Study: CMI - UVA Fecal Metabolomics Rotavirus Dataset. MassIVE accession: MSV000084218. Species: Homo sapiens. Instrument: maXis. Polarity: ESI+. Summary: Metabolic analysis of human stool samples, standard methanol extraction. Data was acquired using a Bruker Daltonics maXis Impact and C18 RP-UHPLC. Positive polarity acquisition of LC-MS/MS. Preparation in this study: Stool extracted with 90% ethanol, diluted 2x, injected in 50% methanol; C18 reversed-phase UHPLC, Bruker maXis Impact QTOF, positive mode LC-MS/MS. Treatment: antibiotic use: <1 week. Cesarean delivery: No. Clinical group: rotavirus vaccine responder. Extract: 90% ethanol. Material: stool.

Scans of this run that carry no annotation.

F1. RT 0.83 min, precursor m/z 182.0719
mz,intensity
84.961,215
88.929,122
89.042,134
97.969,570
98.970,122
113.967,322
121.034,128
121.102,143
130.968,248
131.975,164
139.962,143
141.960,555
143.003,110
153.962,140
159.970,999
161.067,122
163.025,143
182.068,543

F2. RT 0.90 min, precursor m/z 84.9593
mz,intensity
84.045,120
84.071,57
84.960,999

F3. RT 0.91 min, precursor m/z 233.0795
mz,intensity
84.958,544
128.946,81
133.965,110
141.076,81
142.073,101
143.994,101
144.959,206
156.985,83
159.122,112
162.971,226
179.000,127
183.019,154
190.966,90
204.979,123
208.980,132
211.978,149
212.023,83
233.081,999

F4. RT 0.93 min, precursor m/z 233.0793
mz,intensity
83.087,191
84.080,166
84.959,231
100.968,154
120.978,183
130.999,162
144.003,203
144.959,406
145.017,268
147.988,175
151.040,150
162.968,414
172.989,195
192.967,162
193.006,219
208.973,207
209.041,158
233.081,999

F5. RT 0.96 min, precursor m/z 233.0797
mz,intensity
84.041,68
116.073,68
125.986,93
131.068,75
132.960,95
145.018,70
158.139,83
159.987,77
162.971,304
164.971,113
165.006,70
172.902,72
181.042,121
188.061,85
190.964,95
191.961,79
193.003,75
233.079,999

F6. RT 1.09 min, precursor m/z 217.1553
mz,intensity
84.960,134
86.095,443
98.979,59
116.074,79
117.077,75
118.084,116
120.026,68
129.101,64
130.084,72
132.102,999
146.998,82
171.152,214
173.129,687
181.084,90
183.101,90
195.918,59
201.122,220
217.158,748

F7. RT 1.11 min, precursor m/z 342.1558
mz,intensity
93.071,29
103.055,72
105.034,167
120.080,883
121.085,87
124.060,32
137.059,50
147.031,31
162.066,30
163.048,32
163.076,301
166.088,999
167.091,38
168.094,30
180.090,32
183.232,28
241.057,29
313.066,28

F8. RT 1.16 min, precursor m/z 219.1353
mz,intensity
84.959,84
86.096,464
87.057,57
87.100,89
114.947,45
118.942,75
132.104,999
132.961,49
133.107,80
136.955,55
155.008,51
165.009,48
173.131,712
192.995,48
193.045,49
194.993,82
201.121,251
219.136,667

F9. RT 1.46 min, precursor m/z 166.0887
mz,intensity
84.959,999
102.970,65
110.970,74
111.046,49
118.940,118
120.085,366
120.980,53
123.070,70
125.986,53
130.962,114
134.033,81
140.061,123
146.978,30
146.995,44
148.977,63
149.073,74
162.004,127

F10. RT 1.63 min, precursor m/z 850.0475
mz,intensity
127.048,42
153.001,43
185.947,45
203.071,38
222.958,36
223.939,38
225.930,36
245.934,45
259.929,45
319.935,55
522.259,47
583.982,42
594.023,59
647.987,45
675.969,112
708.019,39
807.999,999
809.007,157

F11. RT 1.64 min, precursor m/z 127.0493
mz,intensity
81.028,26
83.048,187
84.959,999
97.031,78
109.021,74
109.065,44
110.040,62
120.978,100

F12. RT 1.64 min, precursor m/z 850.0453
mz,intensity
183.020,46
207.912,53
212.911,54
227.927,135
236.958,55
339.946,77
359.951,49
368.362,53
560.533,57
563.965,50
675.973,102
676.974,81
694.006,75
696.009,61
807.810,47
808.003,999
808.997,263
850.054,127

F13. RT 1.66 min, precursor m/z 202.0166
mz,intensity
84.960,233
89.940,126
98.972,139
106.033,126
112.074,165
113.963,255
118.948,136
120.948,139
123.079,145
127.976,133
140.104,158
141.960,171
156.144,123
156.930,120
156.987,168
159.970,999
160.994,123
168.116,136

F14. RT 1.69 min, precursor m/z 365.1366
mz,intensity
86.096,100
98.063,113
111.121,220
126.052,113
138.054,189
159.067,110
189.113,165
201.022,117
221.095,113
240.055,106
243.096,113
261.067,113
261.978,103
267.059,165
337.206,100
338.983,100
347.152,137
365.137,999

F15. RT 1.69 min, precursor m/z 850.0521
mz,intensity
167.941,68
217.893,49
228.933,47
245.948,54
247.931,74
248.921,81
319.932,94
348.978,65
451.957,53
543.965,56
563.955,68
675.976,125
695.993,70
807.815,75
807.905,55
808.003,999
808.999,95
850.049,110

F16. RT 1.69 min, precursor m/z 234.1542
mz,intensity
84.959,185
86.095,231
95.085,155
106.990,172
113.964,180
114.964,231
115.040,197
132.102,554
139.101,189
141.093,155
143.002,160
165.009,277
187.142,999
188.927,214
193.001,151
193.049,231
211.010,176
215.148,432

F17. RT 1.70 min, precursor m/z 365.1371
mz,intensity
83.048,162
122.062,190
129.074,153
136.060,166
144.074,180
162.079,250
163.074,268
173.049,204
210.979,162
234.090,185
255.038,153
263.044,162
270.094,162
311.166,268
311.950,176
329.168,166
337.211,171
365.142,999

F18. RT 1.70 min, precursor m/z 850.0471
mz,intensity
175.979,67
185.953,73
227.928,73
244.928,98
245.938,76
246.928,62
452.922,59
468.004,59
543.914,59
543.957,64
675.967,58
676.008,59
676.999,83
678.977,59
693.987,90
808.002,999
808.998,173
850.044,338

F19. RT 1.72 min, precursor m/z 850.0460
mz,intensity
155.977,43
175.988,113
212.915,63
215.970,54
228.914,105
245.940,139
250.844,47
388.984,79
411.948,48
480.961,53
543.975,94
563.968,92
635.984,54
675.977,207
676.976,46
807.998,999
809.000,94
850.044,71

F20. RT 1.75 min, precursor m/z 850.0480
mz,intensity
165.942,48
185.952,83
228.915,82
229.922,49
277.961,45
388.970,44
431.939,67
460.977,53
530.395,51
544.969,49
563.963,53
655.978,136
662.374,45
675.985,86
676.979,93
808.003,999
809.013,185
850.039,50

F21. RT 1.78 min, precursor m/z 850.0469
mz,intensity
125.994,58
144.950,46
149.026,41
155.986,54
173.999,51
185.949,40
227.930,64
299.929,69
317.940,39
342.911,42
359.943,53
509.845,44
560.945,46
675.979,172
693.996,51
808.007,999
809.006,124
810.000,66

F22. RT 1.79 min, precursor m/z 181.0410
mz,intensity
84.958,138
88.933,166
97.969,528
112.957,179
113.964,393
115.978,122
119.019,135
124.048,135
131.973,261
136.025,122
137.123,116
141.964,254
157.980,160
159.043,163
159.970,999
163.031,154
163.091,129
181.043,232

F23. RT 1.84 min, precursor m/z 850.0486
mz,intensity
175.984,77
225.931,88
236.100,73
279.951,63
359.949,64
389.001,62
427.958,67
455.870,62
471.961,64
510.949,63
543.964,92
554.747,99
637.496,68
668.493,63
675.950,71
808.004,999
809.002,223
850.040,118

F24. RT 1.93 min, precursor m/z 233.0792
mz,intensity
84.959,210
85.024,96
100.964,86
143.994,96
144.959,297
146.997,142
157.989,133
162.010,94
162.967,150
173.082,136
174.993,107
181.042,105
181.988,79
190.963,107
193.002,101
196.059,80
208.974,147
233.077,999

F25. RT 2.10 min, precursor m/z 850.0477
mz,intensity
149.950,67
210.916,60
227.928,76
232.922,58
243.941,92
244.923,55
247.930,51
319.936,111
359.953,70
431.941,53
523.952,53
563.966,95
565.969,60
635.965,46
675.987,91
808.006,999
809.016,189
850.049,107

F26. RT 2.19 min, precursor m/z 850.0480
mz,intensity
140.024,47
212.910,64
225.932,60
227.930,86
236.958,54
240.001,46
245.938,70
279.774,47
299.927,61
317.937,71
324.973,54
337.803,53
357.959,64
675.976,76
693.963,46
696.015,75
807.998,999
808.994,143

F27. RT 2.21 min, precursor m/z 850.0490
mz,intensity
156.007,55
217.952,48
245.939,83
247.938,85
299.927,74
339.939,47
357.043,49
359.953,54
422.414,73
431.957,48
471.951,52
523.958,83
543.958,123
655.966,69
666.157,55
675.987,162
807.998,999
809.003,124

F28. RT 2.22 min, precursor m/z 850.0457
mz,intensity
164.955,93
184.110,58
227.926,65
244.931,67
245.939,280
246.920,59
248.916,88
265.945,65
285.357,58
317.933,59
340.918,89
564.968,82
583.955,67
635.961,75
675.981,337
807.999,999
809.005,232
850.051,150

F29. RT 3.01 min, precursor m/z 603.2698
mz,intensity
153.023,109
165.018,47
171.034,95
181.054,29
189.042,35
197.042,37
209.049,185
227.060,476
245.070,494
246.074,51
263.083,510
265.077,29
267.161,45
305.139,41
307.151,47
415.166,999
416.167,136
433.179,56

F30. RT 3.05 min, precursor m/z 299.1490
mz,intensity
85.031,671
86.096,618
91.054,439
95.049,473
99.046,656
107.085,593
111.079,507
121.102,574
132.027,492
133.101,410
147.114,492
167.108,700
173.130,487
179.031,512
183.103,521
188.090,434
223.133,618
267.162,999

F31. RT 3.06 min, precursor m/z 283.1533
mz,intensity
84.053,154
109.102,145
110.981,137
123.078,195
125.059,250
125.095,167
137.058,211
151.075,220
155.088,156
155.104,233
165.060,162
172.090,148
177.068,140
207.106,241
249.112,145
255.066,178
267.157,140
283.151,999

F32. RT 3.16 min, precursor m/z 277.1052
mz,intensity
82.064,19
95.082,27
97.063,24
128.060,22
143.085,28
146.062,21
146.103,22
159.090,24
189.068,19
191.094,32
229.078,50
230.109,21
237.092,20
243.170,24
250.133,27
260.136,29
260.164,20
277.106,999

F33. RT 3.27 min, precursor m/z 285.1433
mz,intensity
86.096,999
87.100,36
154.065,22
197.035,29
198.039,313
199.043,30
200.034,22
209.117,22
227.128,31
240.086,117
285.142,177

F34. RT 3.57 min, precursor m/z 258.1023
mz,intensity
105.033,999
106.037,163
112.991,72
117.001,104
117.090,132
118.096,209
160.992,367
163.076,730
164.080,760
165.084,71
179.001,502
197.014,477
197.082,151
206.088,113
215.024,328
216.026,79
240.130,105
258.103,197

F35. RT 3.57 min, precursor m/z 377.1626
mz,intensity
105.033,77
149.059,26
160.992,87
173.048,22
179.002,150
191.058,28
197.011,102
197.082,53
206.088,76
215.026,83
216.025,21
258.103,999
259.103,25
277.073,21
295.088,69
296.090,21
375.221,32

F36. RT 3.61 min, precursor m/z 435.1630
mz,intensity
83.087,28
97.102,64
107.089,22
125.096,149
171.103,52
189.114,85
227.130,217
228.132,23
245.138,292
246.145,43
377.156,38
397.224,59
398.226,25
415.235,177
416.236,49
433.215,30
433.255,57
435.164,999

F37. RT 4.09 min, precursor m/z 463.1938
mz,intensity
85.028,47
97.063,34
99.043,31
123.045,33
133.102,35
149.057,39
151.075,29
161.130,39
181.168,28
217.150,32
227.136,40
269.137,31
347.119,47
443.250,28
461.255,82
461.285,79
461.347,40
463.197,999

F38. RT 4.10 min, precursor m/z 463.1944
mz,intensity
81.070,57
105.070,69
119.086,39
135.118,27
157.100,30
227.127,64
230.145,27
239.170,30
261.117,34
273.182,27
299.146,28
336.930,30
347.116,29
349.120,41
426.258,31
460.276,41
461.281,56
463.197,999

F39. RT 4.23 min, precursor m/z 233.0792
mz,intensity
81.067,108
82.980,125
109.099,135
117.073,91
118.919,128
137.062,111
142.942,172
145.067,128
161.068,108
163.074,81
185.096,67
197.159,95
210.100,175
233.077,999

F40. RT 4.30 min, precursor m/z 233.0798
mz,intensity
84.962,92
102.971,89
105.036,122
119.084,104
123.116,104
161.998,116
165.052,145
165.156,44
168.146,83
187.030,39
197.016,116
229.119,145
233.077,999

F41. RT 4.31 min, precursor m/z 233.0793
mz,intensity
85.028,116
111.081,78
118.959,90
119.048,57
133.031,102
135.113,114
143.995,83
147.986,95
149.132,85
151.136,81
159.122,71
165.094,97
169.028,69
172.097,78
179.000,78
213.121,81
231.136,64
233.077,999

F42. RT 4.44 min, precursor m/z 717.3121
mz,intensity
119.084,39
131.091,31
211.062,26
212.127,34
225.101,36
227.129,34
240.124,67
247.137,26
271.140,69
297.123,33
299.139,999
300.146,191
301.147,59
401.244,28
431.179,173
455.223,27
709.332,30
715.409,29

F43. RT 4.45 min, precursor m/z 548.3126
mz,intensity
99.081,83
121.101,84
147.079,81
213.107,101
233.078,101
288.115,113
297.117,137
337.098,109
341.201,85
343.165,93
344.180,107
348.151,102
388.230,130
412.729,89
447.243,91
509.985,83
545.348,108
548.314,999

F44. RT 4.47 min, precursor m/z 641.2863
mz,intensity
93.069,55
125.060,57
153.020,86
209.049,328
210.050,68
227.059,545
227.129,428
229.132,68
245.072,374
246.068,97
263.078,215
285.108,58
301.102,83
303.102,68
453.187,150
471.194,61
639.373,71
641.287,999

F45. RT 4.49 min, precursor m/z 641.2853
mz,intensity
107.085,61
171.034,61
171.104,72
209.049,245
209.118,75
227.061,337
227.127,189
228.062,81
228.133,72
245.069,297
263.082,268
281.092,59
301.101,85
453.183,117
471.186,72
639.329,80
639.374,82
641.284,999

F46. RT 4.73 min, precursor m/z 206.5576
mz,intensity
105.033,999
105.067,26
107.037,38
117.002,22
119.973,30
146.098,49
147.981,62
149.060,30
150.980,30
160.991,113
165.996,30
178.994,141
181.963,34
182.997,34
197.012,290
204.062,46
204.965,27

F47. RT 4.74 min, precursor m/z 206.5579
mz,intensity
77.038,118
78.040,24
93.071,37
105.034,999
105.071,22
106.037,70
117.004,81
135.982,30
138.067,26
160.994,103
167.063,22
168.995,22
179.003,157
180.006,32
183.110,31
197.015,108
198.017,25
204.053,28

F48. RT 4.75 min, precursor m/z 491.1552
mz,intensity
77.039,21
105.034,257
106.037,20
149.060,199
160.991,81
179.002,69
197.013,106
215.024,57
267.058,21
334.098,999
335.099,86
371.085,30
475.110,36

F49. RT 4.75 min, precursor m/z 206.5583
mz,intensity
77.037,207
80.881,60
100.992,52
105.034,999
105.070,49
111.046,51
117.003,73
123.081,49
124.086,55
126.981,66
160.992,163
161.992,51
165.995,83
171.043,64
179.002,106
195.049,142
197.013,313
204.056,51

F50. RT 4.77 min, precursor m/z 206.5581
mz,intensity
77.039,53
81.035,97
81.071,62
95.048,51
105.033,999
106.036,120
107.982,42
117.001,139
131.053,50
133.030,66
147.981,85
154.977,67
160.994,222
161.986,58
167.069,90
179.005,160
197.014,248
197.049,64

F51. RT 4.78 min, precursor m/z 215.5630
mz,intensity
81.033,129
105.033,999
115.957,104
121.028,129
123.078,171
126.096,72
131.928,110
153.059,118
160.992,64
165.116,96
165.995,118
166.977,80
173.155,62
178.999,238
195.044,94
197.015,605
202.020,80
204.121,166

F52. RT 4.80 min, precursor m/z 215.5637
mz,intensity
97.064,109
97.988,100
105.033,999
106.034,165
123.086,143
129.023,103
146.059,125
153.041,125
160.989,152
171.058,149
173.086,140
176.953,146
179.000,470
182.093,143
184.000,177
195.057,115
197.012,227
204.059,106

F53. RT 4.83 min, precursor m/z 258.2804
mz,intensity
93.071,38
95.081,28
99.081,67
113.965,86
141.020,42
150.054,42
165.022,43
175.067,39
205.025,54
211.165,37
217.149,42
226.251,40
228.060,34
234.970,36
237.148,51
243.113,28
248.096,29
258.282,999

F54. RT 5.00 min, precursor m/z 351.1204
mz,intensity
101.072,42
106.037,51
109.099,43
132.105,37
136.081,42
137.057,60
159.127,36
166.996,35
177.090,41
246.159,52
252.161,40
266.167,42
299.838,39
307.186,57
333.207,61
349.199,83
349.244,53
351.123,999

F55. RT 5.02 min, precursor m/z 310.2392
mz,intensity
83.086,49
91.053,81
95.050,77
95.086,123
96.081,102
106.066,51
109.065,54
109.101,51
124.110,70
125.095,76
135.078,84
139.113,77
167.135,60
191.186,50
192.139,83
292.227,126
293.207,67
310.241,999

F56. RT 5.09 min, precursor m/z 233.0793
mz,intensity
80.052,161
84.959,75
103.049,147
115.965,115
117.098,150
130.994,118
136.008,132
143.996,129
146.987,118
150.987,122
153.961,147
163.028,168
164.897,75
198.103,125
209.045,118
217.201,204
231.073,129
233.082,999

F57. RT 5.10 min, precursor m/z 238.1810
mz,intensity
80.048,47
95.087,61
99.079,56
105.034,245
106.037,71
107.072,105
122.095,102
127.022,62
136.114,72
150.127,81
163.079,266
168.090,59
177.094,54
192.174,346
193.015,48
193.180,62
210.122,50
238.179,999

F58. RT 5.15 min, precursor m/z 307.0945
mz,intensity
99.083,244
106.033,177
135.926,169
149.064,326
163.075,999
164.077,205
165.091,527
166.097,271
195.141,299
205.117,287
249.093,263
256.030,256
264.186,173
266.111,181
276.804,177
291.197,173
305.173,252
307.097,578

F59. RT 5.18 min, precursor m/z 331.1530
mz,intensity
77.004,45
81.068,41
95.049,37
95.086,37
105.033,244
112.989,52
119.087,50
123.116,41
149.009,103
149.030,45
149.060,999
150.065,199
151.040,40
152.068,42
172.005,37
192.960,38
201.072,38
331.155,733

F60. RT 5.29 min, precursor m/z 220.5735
mz,intensity
77.039,133
78.042,45
81.035,108
93.067,42
94.061,47
105.033,999
162.977,59
166.991,55
179.004,136
180.001,42
197.008,56
197.993,41
201.072,54
212.987,50
214.989,40
215.028,74
216.026,55
218.068,64

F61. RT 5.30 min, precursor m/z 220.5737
mz,intensity
91.049,140
105.033,999
106.038,322
117.001,79
119.052,135
123.082,169
147.981,107
160.994,79
164.999,69
179.005,406
180.010,110
197.017,148
198.012,66
198.137,153
200.054,110
206.992,97
209.122,105
215.023,79

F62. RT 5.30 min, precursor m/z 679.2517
mz,intensity
223.093,25
245.148,26
335.217,24
337.106,999
338.108,156
339.105,30
365.138,504
366.142,87

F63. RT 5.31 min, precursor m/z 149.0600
mz,intensity
77.040,23
79.053,109
83.049,64
105.032,332
116.974,39
118.970,72
128.004,64
132.930,64
149.058,999

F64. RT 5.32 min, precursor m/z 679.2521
mz,intensity
126.065,20
184.074,35
227.062,29
239.141,21
333.202,28
337.107,999
338.106,134
355.209,25
365.137,491
366.140,90
677.381,24
677.439,24

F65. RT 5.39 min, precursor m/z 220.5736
mz,intensity
77.037,58
81.034,78
90.947,62
97.088,79
105.033,999
111.076,61
132.975,90
150.984,58
151.028,54
160.990,126
161.096,95
165.093,65
179.000,350
197.019,277
209.035,84
215.025,425
215.984,72
216.027,65

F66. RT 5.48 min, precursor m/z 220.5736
mz,intensity
77.037,46
95.045,53
105.033,999
106.037,59
130.972,30
138.057,28
153.991,34
160.989,257
163.077,69
165.989,31
179.003,181
184.003,28
191.015,32
191.064,27
197.011,199
201.002,50
215.025,244
216.030,35

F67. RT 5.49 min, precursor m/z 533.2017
mz,intensity
105.034,351
106.037,22
149.060,22
160.992,91
163.076,283
164.081,25
179.002,86
197.013,73
215.024,58
301.110,243
362.129,999
363.130,90
399.114,41
503.141,95
504.144,27
521.153,49

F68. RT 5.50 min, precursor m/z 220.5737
mz,intensity
77.038,214
81.031,38
99.041,37
105.034,999
106.037,69
136.957,36
150.986,52
160.990,356
163.080,167
165.998,52
176.881,36
179.003,241
193.023,72
197.013,60
209.028,66
209.067,75
215.022,267
218.069,63

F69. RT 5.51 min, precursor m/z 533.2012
mz,intensity
89.059,28
105.033,385
160.991,130
163.076,340
164.079,42
179.002,119
197.012,125
215.023,58
301.112,247
319.057,25
362.129,999
363.132,113
364.129,29
399.113,47
503.139,105
504.148,27
521.150,63
522.154,31

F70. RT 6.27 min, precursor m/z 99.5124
mz,intensity
77.999,125
85.023,87
88.005,442
89.003,270
96.013,56
97.009,999
97.046,37
98.010,146

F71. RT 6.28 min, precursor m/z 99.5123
mz,intensity
78.998,264
79.997,82
87.005,132
88.005,587
89.002,238
97.009,999
98.007,442

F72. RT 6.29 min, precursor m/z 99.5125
mz,intensity
76.931,70
78.998,239
83.997,117
87.004,137
88.004,588
96.008,282
97.009,999
98.003,344

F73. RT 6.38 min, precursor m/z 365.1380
mz,intensity
109.102,79
123.082,57
125.839,47
133.088,45
151.097,63
153.026,41
163.151,60
247.088,60
259.045,41
305.251,41
325.825,61
326.052,51
330.815,76
331.219,53
336.899,44
361.915,55
363.260,50
365.141,999

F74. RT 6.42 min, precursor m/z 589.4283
mz,intensity
85.102,45
122.067,20
164.076,23
168.993,24
197.114,31
200.989,22
215.845,20
218.082,20
232.174,19
263.197,21
279.200,23
314.119,21
337.105,32
340.129,22
452.528,21
504.326,19
586.371,21
589.430,999
